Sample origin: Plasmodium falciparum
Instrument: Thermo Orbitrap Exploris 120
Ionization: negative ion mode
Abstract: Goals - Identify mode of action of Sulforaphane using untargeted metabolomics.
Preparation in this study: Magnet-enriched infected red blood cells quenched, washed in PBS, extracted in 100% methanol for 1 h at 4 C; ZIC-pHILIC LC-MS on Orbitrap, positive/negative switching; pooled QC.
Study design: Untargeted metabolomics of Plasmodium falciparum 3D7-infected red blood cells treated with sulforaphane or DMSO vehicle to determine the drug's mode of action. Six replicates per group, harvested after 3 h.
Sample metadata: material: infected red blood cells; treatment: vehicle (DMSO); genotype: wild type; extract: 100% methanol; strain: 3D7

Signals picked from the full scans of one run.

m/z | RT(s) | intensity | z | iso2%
560.316 | 775 | 2.9e5 | 2 | -
833.744 | 775 | 1.8e5 | - | -
838.391 | 775 | 1.7e5 | 3 | -
823.411 | 775 | 1.5e5 | - | -
896.037 | 775 | 1.3e5 | - | -
788.089 | 775 | 1.3e5 | - | -
154.994 | 775 | 1.3e5 | - | -
697.105 | 775 | 1.2e5 | - | -
164.964 | 775 | 9.6e4 | - | -
387.878 | 775 | 8.7e4 | - | -
935.387 | 775 | 8.5e4 | - | -
96.988 | 776 | 6.3e5 | - | -
145.983 | 776 | 5.0e5 | - | -
613.298 | 776 | 4.6e5 | - | -
633.294 | 776 | 3.3e5 | 2 | -
817.398 | 776 | 2.7e5 | - | -
825.227 | 776 | 2.6e5 | - | -
803.069 | 776 | 2.3e5 | 3 | -
888.041 | 776 | 1.5e5 | - | -
752.767 | 776 | 1.3e5 | - | -
163.963 | 776 | 9.8e4 | - | -
761.253 | 776 | 8.0e4 | - | -
399.884 | 777 | 6.6e5 | - | -
860.047 | 777 | 5.8e5 | - | -
230.936 | 777 | 4.3e5 | - | -
696.772 | 777 | 2.8e5 | - | -
666.781 | 777 | 2.7e5 | - | -
746.755 | 777 | 2.1e5 | - | -
686.777 | 777 | 2.1e5 | - | -
966.346 | 777 | 2.0e5 | - | -
898.205 | 777 | 1.9e5 | - | -
548.829 | 777 | 1.7e5 | - | -
661.448 | 777 | 1.5e5 | - | -
378.886 | 777 | 1.3e5 | - | -
1037.322 | 777 | 8.4e4 | - | -
167.961 | 777 | 8.2e4 | - | -
348.387 | 778 | 6.5e5 | - | -
1003.668 | 778 | 4.4e5 | - | -
944.020 | 778 | 4.4e5 | - | -
719.764 | 778 | 3.6e5 | 1 | -
909.034 | 778 | 3.4e5 | - | -
228.924 | 778 | 2.4e5 | - | -
931.192 | 778 | 2.2e5 | 2 | -
754.417 | 778 | 2.2e5 | - | -
886.726 | 778 | 2.2e5 | - | -
860.381 | 778 | 2.1e5 | - | -
895.702 | 778 | 1.9e5 | - | -
91.637 | 778 | 1.8e5 | - | -
944.355 | 778 | 1.7e5 | - | -
825.394 | 778 | 1.7e5 | - | -
830.737 | 778 | 1.6e5 | - | -
505.848 | 778 | 1.6e5 | - | -
124.972 | 778 | 1.3e5 | - | -
74.025 | 778 | 9.8e4 | - | -
420.864 | 778 | 9.4e4 | - | -
303.909 | 778 | 9.3e4 | - | -
971.688 | 778 | 9.2e4 | - | -
920.700 | 778 | 8.9e4 | - | -
957.369 | 778 | 8.3e4 | - | -
981.699 | 778 | 6.1e4 | - | -
980.345 | 778 | 6.0e4 | - | -
654.788 | 779 | 5.8e5 | - | -
951.187 | 779 | 1.5e5 | 2 | -
732.760 | 779 | 1.4e5 | - | -
992.690 | 779 | 1.4e5 | - | -
704.106 | 779 | 1.4e5 | - | -
909.368 | 779 | 1.3e5 | - | -
800.769 | 779 | 9.1e4 | - | -
771.251 | 779 | 8.4e4 | - | -
571.820 | 779 | 7.7e4 | - | -
708.272 | 779 | 7.3e4 | - | -
645.291 | 779 | 7.0e4 | - | -
93.001 | 779 | 6.4e4 | - | -
823.744 | 779 | 6.3e4 | - | -
873.378 | 780 | 4.8e5 | - | -
194.906 | 780 | 3.9e5 | - | -
228.925 | 780 | 2.4e5 | - | -
614.801 | 780 | 2.3e5 | - | -
314.918 | 780 | 1.9e5 | - | -
1001.666 | 780 | 1.6e5 | - | -
724.773 | 780 | 1.6e5 | - | -
822.753 | 780 | 1.2e5 | - | -
1002.000 | 780 | 1.2e5 | - | -
907.723 | 780 | 9.9e4 | - | -
84.991 | 780 | 9.8e4 | - | -
122.965 | 780 | 9.7e4 | - | -
98.025 | 780 | 8.7e4 | - | -
542.809 | 780 | 8.3e4 | - | -
950.041 | 780 | 7.4e4 | - | -
959.669 | 780 | 6.3e4 | - | -
257.240 | 780 | 5.9e4 | - | -
719.263 | 781 | 4.0e5 | - | -
666.280 | 781 | 3.9e5 | - | -
984.173 | 781 | 2.6e5 | - | -
683.774 | 781 | 2.5e5 | - | -
780.762 | 781 | 1.8e5 | - | -
957.181 | 781 | 1.8e5 | - | -
845.724 | 781 | 1.6e5 | - | -
334.883 | 781 | 1.4e5 | - | -
334.886 | 781 | 1.4e5 | - | -
980.010 | 781 | 1.4e5 | - | -
929.375 | 781 | 1.2e5 | - | -
864.744 | 781 | 1.0e5 | - | -
759.760 | 781 | 1.0e5 | 3 | -
93.021 | 781 | 1.0e5 | - | -
383.889 | 781 | 9.1e4 | - | -
673.794 | 781 | 8.3e4 | - | -
994.172 | 781 | 7.7e4 | - | -
983.672 | 781 | 6.6e5 | - | -
296.919 | 781 | 1.6e5 | - | -
880.713 | 781 | 1.3e5 | - | -
814.236 | 781 | 8.7e4 | - | -
555.825 | 781 | 7.3e4 | - | -
335.398 | 781 | 7.1e4 | - | -
940.940 | 781 | 6.9e4 | - | -
838.056 | 782 | 6.4e5 | - | -
228.926 | 782 | 1.6e5 | - | -
904.199 | 782 | 1.1e5 | - | -
851.405 | 782 | 1.0e5 | - | -
356.904 | 782 | 9.8e4 | - | -
708.772 | 782 | 9.1e4 | - | -
872.072 | 782 | 7.7e4 | - | -
440.886 | 782 | 7.6e4 | - | -
138.999 | 782 | 7.4e4 | - | -
856.227 | 782 | 6.6e4 | - | -
136.983 | 782 | 5.8e4 | - | -
792.240 | 783 | 2.8e5 | - | -
940.689 | 783 | 1.6e5 | - | -
1037.155 | 783 | 1.5e5 | - | -
845.392 | 783 | 1.3e5 | - | -
774.749 | 783 | 1.2e5 | - | -
932.695 | 783 | 1.2e5 | - | -
958.683 | 783 | 1.1e5 | - | -
115.001 | 783 | 9.1e4 | - | -
966.011 | 784 | 4.2e5 | - | -
684.108 | 784 | 2.0e5 | - | -
942.713 | 784 | 1.2e5 | - | -
914.198 | 784 | 1.1e5 | - | -
168.973 | 784 | 8.2e4 | - | -
923.696 | 784 | 7.1e4 | - | -
696.773 | 785 | 2.6e5 | - | -
919.699 | 785 | 2.1e5 | - | -
1004.170 | 785 | 1.2e5 | - | -
901.380 | 785 | 1.0e5 | - | -
727.779 | 785 | 9.0e4 | - | -
309.951 | 785 | 6.7e4 | - | -
789.738 | 786 | 2.4e5 | - | -
931.024 | 786 | 2.0e5 | - | -
1036.988 | 786 | 1.4e5 | - | -
957.369 | 786 | 6.8e4 | - | -
751.411 | 786 | 6.5e4 | - | -
130.051 | 786 | 5.9e4 | - | -
873.714 | 787 | 1.7e5 | - | -
866.059 | 787 | 1.4e5 | - | -
810.071 | 787 | 1.4e5 | - | -
914.719 | 787 | 8.7e4 | - | -
907.392 | 787 | 7.8e4 | - | -
825.060 | 788 | 2.3e5 | - | -
767.751 | 788 | 2.2e5 | - | -
878.209 | 788 | 2.1e5 | - | -
648.118 | 788 | 1.9e5 | - | -
909.709 | 788 | 1.0e5 | - | -
811.761 | 788 | 9.4e4 | - | -
918.710 | 788 | 9.1e4 | - | -
867.217 | 788 | 8.1e4 | - | -
717.446 | 788 | 6.6e4 | - | -
900.066 | 788 | 6.5e4 | - | -
761.254 | 788 | 6.4e4 | - | -
922.045 | 788 | 6.2e4 | - | -
718.269 | 789 | 1.2e5 | - | -
887.707 | 789 | 8.7e4 | - | -
710.271 | 789 | 7.0e4 | - | -
185.118 | 789 | 6.0e4 | - | -
105.936 | 790 | 2.3e5 | - | -
719.095 | 790 | 1.7e5 | - | -
1015.332 | 790 | 9.3e4 | - | -
951.357 | 790 | 7.9e4 | - | -
1037.322 | 790 | 7.0e4 | - | -
241.012 | 790 | 6.2e4 | - | -
967.682 | 790 | 6.2e4 | - | -
732.091 | 791 | 5.0e5 | - | -
1001.332 | 791 | 4.0e5 | - | -
872.071 | 791 | 1.0e5 | - | -
994.005 | 791 | 9.3e4 | - | -
904.199 | 791 | 1.3e5 | - | -
758.778 | 791 | 1.1e5 | - | -
93.034 | 791 | 8.6e4 | - | -
122.970 | 791 | 8.2e4 | - | -
750.263 | 791 | 6.7e4 | - | -
929.705 | 791 | 6.5e4 | - | -
808.754 | 791 | 6.1e4 | - | -
789.404 | 792 | 6.6e5 | - | -
1034.650 | 792 | 7.7e4 | - | -
299.202 | 792 | 7.3e4 | - | -
957.682 | 792 | 6.5e4 | - | -
747.088 | 792 | 6.0e4 | - | -
752.768 | 794 | 8.6e4 | - | -
894.052 | 794 | 7.3e4 | - | -
971.692 | 794 | 7.0e4 | - | -
232.925 | 795 | 8.6e4 | - | -
122.971 | 795 | 8.1e4 | - | -
909.209 | 796 | 6.0e4 | - | -
280.236 | 797 | 7.1e4 | - | -
199.134 | 797 | 7.0e4 | - | -
936.700 | 797 | 5.9e4 | - | -
808.724 | 798 | 1.1e5 | - | -
916.034 | 798 | 7.4e4 | - | -
1020.655 | 798 | 6.8e4 | - | -
994.172 | 798 | 6.1e4 | - | -
680.768 | 799 | 1.0e5 | - | -
950.009 | 800 | 9.0e4 | - | -
920.199 | 800 | 9.0e4 | - | -
892.698 | 800 | 8.6e4 | - | -
1010.413 | 800 | 6.6e4 | - | -
993.921 | 801 | 6.9e4 | - | -
865.726 | 802 | 6.3e4 | - | -
676.111 | 802 | 6.0e4 | - | -
107.934 | 802 | 1.1e5 | - | -
928.718 | 802 | 8.3e4 | - | -
698.273 | 802 | 7.9e4 | - | -
922.047 | 803 | 6.2e4 | - | -
957.682 | 803 | 6.1e4 | - | -
928.059 | 803 | 6.1e4 | - | -
985.331 | 804 | 6.9e4 | - | -
113.024 | 805 | 7.4e4 | - | -
1036.989 | 805 | 6.7e4 | - | -
125.900 | 806 | 1.3e5 | - | -
963.340 | 806 | 7.6e4 | - | -
123.902 | 807 | 3.1e5 | - | -
115.004 | 807 | 8.1e4 | - | -
879.367 | 808 | 1.0e5 | - | -
929.707 | 808 | 6.9e4 | - | -
80.965 | 809 | 3.3e5 | - | -
844.045 | 809 | 1.1e5 | - | -
906.687 | 809 | 1.0e5 | - | -
641.776 | 811 | 2.5e5 | - | -
914.688 | 811 | 8.9e4 | - | -
125.899 | 811 | 8.4e4 | - | -
667.437 | 811 | 6.3e4 | - | -
866.061 | 811 | 6.1e4 | - | -
857.376 | 812 | 8.1e4 | - | -
694.757 | 812 | 1.7e5 | 1 | -
767.736 | 812 | 1.3e5 | - | -
820.717 | 812 | 1.0e5 | - | -
822.054 | 812 | 9.9e4 | - | -
738.081 | 812 | 9.3e4 | - | -
621.796 | 812 | 6.2e4 | - | -
714.754 | 813 | 1.5e5 | 1 | -
786.733 | 813 | 1.0e5 | - | -
959.668 | 813 | 8.0e4 | - | -
716.090 | 813 | 7.2e4 | - | -
842.711 | 813 | 6.1e4 | - | -
449.843 | 814 | 1.8e5 | - | -
661.772 | 814 | 1.7e5 | - | -
751.411 | 814 | 1.3e5 | - | -
801.394 | 814 | 5.8e4 | - | -
396.861 | 815 | 2.2e5 | - | -
588.793 | 815 | 1.8e5 | - | -
776.719 | 815 | 7.1e4 | - | -
384.876 | 816 | 9.4e4 | - | -
609.789 | 816 | 5.9e4 | - | -
630.783 | 817 | 1.5e5 | - | -
482.829 | 817 | 1.4e5 | - | -
926.683 | 817 | 7.6e4 | - | -
674.778 | 817 | 7.4e4 | - | -
409.867 | 817 | 7.4e4 | - | -
356.885 | 817 | 7.1e4 | - | -
336.888 | 817 | 6.1e4 | - | -
376.865 | 818 | 2.1e5 | - | -
458.826 | 818 | 8.6e4 | - | -
495.835 | 818 | 8.3e4 | - | -
373.885 | 818 | 7.7e4 | - | -
695.430 | 818 | 6.8e4 | - | -
476.837 | 819 | 8.4e4 | - | -
789.726 | 819 | 6.9e4 | - | -
429.847 | 820 | 1.0e5 | - | -
515.831 | 820 | 7.1e4 | - | -
303.903 | 820 | 6.8e4 | - | -
662.773 | 820 | 6.1e4 | - | -
450.841 | 820 | 6.1e4 | - | -
756.740 | 820 | 6.0e4 | - | -
670.755 | 821 | 1.4e5 | - | -
988.648 | 821 | 1.1e5 | - | -
683.763 | 821 | 1.0e5 | - | -
292.203 | 821 | 6.2e4 | - | -
471.833 | 822 | 1.5e5 | - | -
597.794 | 822 | 1.3e5 | - | -
438.847 | 822 | 9.9e4 | - | -
650.776 | 822 | 9.0e4 | - | -
736.745 | 822 | 8.6e4 | - | -
860.699 | 822 | 7.6e4 | - | -
117.929 | 823 | 2.0e5 | - | -
577.798 | 823 | 1.2e5 | - | -
304.901 | 823 | 1.1e5 | - | -
143.916 | 823 | 1.0e5 | - | -
114.934 | 823 | 6.8e4 | - | -
195.906 | 824 | 5.5e5 | - | -
272.883 | 824 | 3.5e5 | - | -
544.812 | 824 | 1.3e5 | - | -
604.070 | 824 | 7.2e4 | - | -
462.849 | 824 | 5.8e4 | - | -
354.061 | 824 | 1.9e5 | - | -
365.869 | 824 | 1.2e5 | - | -
648.764 | 824 | 8.4e4 | - | -
606.778 | 824 | 7.4e4 | - | -
703.758 | 824 | 7.3e4 | - | -
385.865 | 825 | 1.9e5 | - | -
524.815 | 825 | 7.7e4 | - | -
436.835 | 826 | 2.7e5 | - | -
370.863 | 826 | 2.3e5 | - | -
418.851 | 826 | 1.8e5 | - | -
542.798 | 826 | 1.4e5 | - | -
312.887 | 826 | 1.3e5 | - | -
332.883 | 826 | 1.1e5 | - | -
414.845 | 826 | 7.7e4 | - | -
447.830 | 826 | 6.5e4 | - | -
394.849 | 826 | 6.2e4 | - | -
305.216 | 827 | 1.6e5 | - | -
476.827 | 827 | 1.2e5 | - | -
117.929 | 827 | 1.2e5 | - | -
118.918 | 827 | 7.6e4 | - | -
341.866 | 827 | 6.1e4 | - | -
370.872 | 829 | 1.8e5 | - | -
330.880 | 829 | 7.4e4 | - | -
96.960 | 830 | 4.0e5 | - | -
291.200 | 830 | 3.6e5 | - | -
173.009 | 830 | 2.0e5 | - | -
154.947 | 830 | 6.3e4 | - | -
472.812 | 830 | 6.1e4 | - | -
129.019 | 831 | 1.3e5 | - | -
416.842 | 831 | 6.1e4 | - | -
192.911 | 832 | 2.9e5 | - | -
567.271 | 832 | 1.1e5 | - | -
196.903 | 832 | 1.1e5 | - | -
795.433 | 832 | 1.0e5 | - | -
647.242 | 832 | 8.6e4 | - | -
273.883 | 832 | 8.2e4 | - | -
284.920 | 832 | 7.2e4 | - | -
264.899 | 833 | 2.9e5 | - | -
330.871 | 833 | 2.0e5 | - | -
88.988 | 833 | 1.7e5 | - | -
472.802 | 833 | 5.9e4 | - | -
224.906 | 834 | 2.9e5 | - | -
533.253 | 835 | 7.5e4 | - | -
232.925 | 835 | 6.1e4 | - | -
366.837 | 835 | 5.9e4 | - | -
158.934 | 835 | 1.5e5 | - | -
300.875 | 835 | 6.6e4 | - | -
406.830 | 835 | 6.5e4 | - | -
121.041 | 836 | 1.1e5 | - | -
238.891 | 836 | 1.1e5 | - | -
260.883 | 836 | 9.5e4 | - | -
93.020 | 836 | 6.3e4 | - | -
118.942 | 837 | 1.9e5 | - | -
260.873 | 837 | 1.5e5 | - | -
300.866 | 837 | 7.9e4 | - | -
115.004 | 838 | 1.6e5 | - | -
216.909 | 838 | 1.4e5 | - | -
238.901 | 838 | 8.8e4 | - | -
547.317 | 838 | 7.6e4 | - | -
277.184 | 839 | 4.9e5 | - | -
729.521 | 839 | 3.8e5 | 1 | 11
743.537 | 839 | 2.0e5 | 1 | 11
175.025 | 839 | 8.9e4 | - | -
757.552 | 839 | 8.6e4 | 1 | -
147.030 | 839 | 7.6e4 | - | -
131.035 | 839 | 6.3e4 | - | -
149.009 | 840 | 6.2e4 | - | -
165.019 | 841 | 4.4e5 | - | -
121.041 | 841 | 1.2e5 | - | -
280.873 | 841 | 7.4e4 | - | -
240.880 | 842 | 1.0e5 | - | -
172.958 | 843 | 4.1e5 | - | -
310.878 | 843 | 1.2e5 | - | -
531.255 | 843 | 8.2e4 | - | -
244.906 | 844 | 2.3e5 | - | -
166.984 | 844 | 1.6e5 | - | -
240.890 | 844 | 8.6e4 | - | -
350.870 | 844 | 8.0e4 | - | -
278.188 | 844 | 7.3e4 | - | -
174.908 | 844 | 6.3e4 | - | -
713.474 | 845 | 1.4e5 | 1 | -
178.934 | 845 | 1.0e5 | - | -
280.882 | 845 | 6.1e4 | - | -
204.913 | 846 | 2.4e5 | - | -
117.929 | 846 | 1.5e5 | - | -
516.331 | 847 | 2.3e5 | 1 | -
326.851 | 847 | 1.6e5 | - | -
165.041 | 847 | 1.6e5 | - | -
121.041 | 847 | 1.1e5 | - | -
366.844 | 847 | 8.6e4 | - | -
740.499 | 848 | 3.5e5 | 1 | 11
260.880 | 848 | 2.7e5 | - | -
382.818 | 848 | 1.0e5 | - | -
296.856 | 848 | 6.4e4 | - | -
342.825 | 849 | 2.3e5 | - | -
138.941 | 849 | 1.3e5 | - | -
256.864 | 849 | 8.1e4 | - | -
222.885 | 849 | 7.9e4 | - | -
464.764 | 849 | 7.9e4 | - | -
